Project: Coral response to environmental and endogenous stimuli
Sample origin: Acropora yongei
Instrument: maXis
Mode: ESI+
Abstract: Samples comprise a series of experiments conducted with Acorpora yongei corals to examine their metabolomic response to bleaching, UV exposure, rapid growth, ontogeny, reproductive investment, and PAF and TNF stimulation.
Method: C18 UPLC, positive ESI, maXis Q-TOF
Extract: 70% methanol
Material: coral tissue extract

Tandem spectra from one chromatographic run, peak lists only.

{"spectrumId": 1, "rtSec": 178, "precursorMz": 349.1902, "peaks": [[151.055,100],[239.114,96],[136.978,94],[101.949,93],[303.994,87],[125.058,83],[283.974,82],[256.974,81],[197.121,79],[131.000,76],[311.672,76],[207.073,75],[298.967,75],[133.030,74],[156.091,74],[281.094,74],[287.169,74],[217.881,69]]}

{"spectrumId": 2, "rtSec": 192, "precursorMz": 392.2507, "peaks": [[334.712,100],[272.170,99],[343.715,95],[247.035,55],[360.719,55],[296.779,52],[169.130,50],[298.191,49],[306.703,49],[354.899,49],[308.050,48],[218.119,47],[384.266,46],[243.132,44],[301.944,44],[190.058,44],[383.236,44],[309.918,42]]}

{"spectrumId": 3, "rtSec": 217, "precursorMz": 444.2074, "peaks": [[259.189,100],[260.191,41],[149.134,29],[167.142,23],[253.116,21],[377.036,21],[184.075,20],[245.113,19],[96.090,18],[300.018,18],[296.930,18],[273.851,18],[303.839,18],[260.910,17],[325.828,17],[108.087,17],[247.052,17],[119.067,16]]}

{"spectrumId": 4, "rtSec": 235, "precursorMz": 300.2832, "peaks": [[140.142,100],[263.734,26],[207.082,24],[230.917,22],[109.064,20],[211.098,20],[239.081,20],[157.087,20],[171.129,20],[208.166,19],[265.245,19],[176.085,19],[178.026,19],[208.083,19],[171.025,18],[189.003,18],[212.913,17],[149.097,17]]}

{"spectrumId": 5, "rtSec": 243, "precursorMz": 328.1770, "peaks": [[120.080,100],[175.119,52],[158.097,32],[159.092,25],[326.215,19],[246.121,18],[270.921,18],[121.082,18],[175.092,17],[179.107,17],[97.064,16],[310.224,16],[195.084,16],[222.901,15],[225.081,15],[231.099,15],[103.078,15],[234.125,14]]}

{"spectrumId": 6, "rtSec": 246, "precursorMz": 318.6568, "peaks": [[120.081,100],[156.077,36],[306.178,30],[263.081,25],[198.972,23],[110.072,22],[180.946,21],[170.056,20],[231.150,19],[243.048,19],[259.094,19],[154.885,19],[220.135,19],[282.183,19],[175.088,18],[121.080,18],[148.122,18],[159.093,18]]}

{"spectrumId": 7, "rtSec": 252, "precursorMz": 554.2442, "peaks": [[277.179,100],[351.218,53],[278.178,27],[249.185,26],[369.222,17],[173.023,17],[295.192,15],[111.045,12],[386.973,12],[370.406,12],[203.180,12],[247.123,11],[147.080,10],[119.084,10],[326.711,10],[353.219,10],[395.032,10],[223.141,10]]}

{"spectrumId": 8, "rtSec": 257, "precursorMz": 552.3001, "peaks": [[184.074,100],[277.180,77],[278.186,33],[329.221,23],[274.995,22],[379.870,21],[350.684,20],[377.206,20],[352.227,20],[184.100,17],[129.103,17],[231.126,17],[249.188,16],[176.032,16],[407.194,16],[431.180,16],[225.082,15],[351.222,15]]}

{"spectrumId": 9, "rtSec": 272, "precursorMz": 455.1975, "peaks": [[235.137,100],[320.921,97],[311.155,89],[119.086,85],[290.962,85],[142.994,83],[360.988,83],[255.159,82],[155.073,79],[195.101,79],[379.145,79],[221.092,75],[321.988,75],[251.087,74],[333.124,74],[123.078,69],[125.020,69],[201.869,68]]}

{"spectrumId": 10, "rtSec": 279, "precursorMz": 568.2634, "peaks": [[277.179,100],[351.215,76],[383.239,38],[137.057,29],[352.217,26],[278.183,23],[250.181,16],[249.186,16],[231.171,14],[203.180,14],[295.193,10],[565.270,9],[384.243,8],[451.153,8],[431.183,8],[505.274,8],[197.085,8],[195.137,8]]}

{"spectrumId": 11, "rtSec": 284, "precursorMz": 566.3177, "peaks": [[184.075,100],[277.182,69],[351.216,37],[185.080,22],[505.232,19],[379.374,17],[366.881,16],[107.008,16],[179.074,14],[281.138,14],[431.180,14],[522.031,14],[345.138,14],[536.234,14],[312.120,14],[349.198,14],[106.047,13],[137.060,13]]}

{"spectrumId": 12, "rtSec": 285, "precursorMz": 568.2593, "peaks": [[277.180,100],[351.217,40],[249.188,33],[565.278,33],[137.057,33],[278.184,29],[352.215,22],[434.383,21],[242.047,21],[240.131,20],[147.111,19],[364.208,19],[364.031,19],[255.904,19],[502.782,19],[184.073,18],[182.080,17],[175.107,17]]}
